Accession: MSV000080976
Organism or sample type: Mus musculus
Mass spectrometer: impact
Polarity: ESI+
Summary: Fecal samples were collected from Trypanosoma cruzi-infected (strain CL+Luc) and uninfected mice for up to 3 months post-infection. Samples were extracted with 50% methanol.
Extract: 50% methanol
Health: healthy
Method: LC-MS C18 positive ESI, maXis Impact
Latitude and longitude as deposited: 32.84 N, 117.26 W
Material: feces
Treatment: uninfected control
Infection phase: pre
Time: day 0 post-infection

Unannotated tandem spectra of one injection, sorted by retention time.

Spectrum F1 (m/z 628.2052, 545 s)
strong (>30%): 355.0716 223.0661 299.0633 285.0110 356.0716
medium (5-30%): 225.0466 359.0291 371.1033 357.0690 300.0637 281.0533 73.0518 224.0665 286.0125

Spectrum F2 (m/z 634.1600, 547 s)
strong (>30%): 634.1506 358.0694 87.0479 357.0674
medium (5-30%): 223.0650 287.0064 355.0705 301.0624 225.0666 224.0662 300.0631 356.0720 359.0665 167.0580

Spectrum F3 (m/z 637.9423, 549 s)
strong (>30%): 87.0479 635.1514
medium (5-30%): 117.0940 203.1320 636.1501 157.1260 118.0978 313.1970 99.0830 115.0806 81.0373 389.2447 554.3783 635.0664

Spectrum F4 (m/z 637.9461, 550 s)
strong (>30%): 87.0480 117.0957 635.1483 617.4130 175.1374 233.1754
medium (5-30%): 634.7475 635.0909 635.4235 177.1113 617.9105 157.1245 447.2911 203.1313

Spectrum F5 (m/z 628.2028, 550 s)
strong (>30%): 355.0707 223.0648 299.0617 285.0115 359.0285 225.0448
medium (5-30%): 625.4052 371.1018 625.0760 356.0687 624.7333 357.0676 300.0638 281.0502

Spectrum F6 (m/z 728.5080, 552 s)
strong (>30%): 728.5005
medium (5-30%): 117.0939 233.1771 175.1370 108.0899 505.3352 99.0834 563.3743 447.2890 157.1264 115.0779 389.2518 186.1288
weak (<5%): 448.2987

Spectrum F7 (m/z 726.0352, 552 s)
strong (>30%): 117.0943 175.1351 115.0781 233.1779 505.3407
medium (5-30%): 108.0892 157.1252 99.0856 447.2966 389.2493 563.3774 679.4557 621.4167 448.2971

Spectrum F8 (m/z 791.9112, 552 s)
strong (>30%): 117.0939 233.1786 175.1374 511.8375 563.3741 157.1263 99.0831 87.0484 115.0795 186.1259 788.0314 505.3387 108.0889 583.3868

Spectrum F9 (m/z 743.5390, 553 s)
strong (>30%): 117.0947 737.5011 447.2924 175.1364 389.2536 467.3130 563.3767 496.3312 505.3379 679.4595 87.0482 467.8119 621.4213 233.1764

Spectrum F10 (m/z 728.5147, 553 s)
strong (>30%): 117.0946 175.1360 389.2542 447.2932 99.0851 505.3347 186.1281 563.3846 233.1759 115.0787 621.4117 87.0490 157.1272 177.1187

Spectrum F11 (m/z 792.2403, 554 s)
strong (>30%): 117.0946 175.1365 496.3369 563.3854 482.3151 115.0804 157.1258 679.4607 186.1252 709.4676 108.0905 99.0823 477.3099
medium (5-30%): 215.1512

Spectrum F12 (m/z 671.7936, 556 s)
strong (>30%): 669.4344 669.9335
medium (5-30%): 117.0952 157.1264 99.0829 668.7633 87.0480
weak (<5%): 175.1397 505.3186 646.4307 668.4290 670.0903 563.3708 649.7711
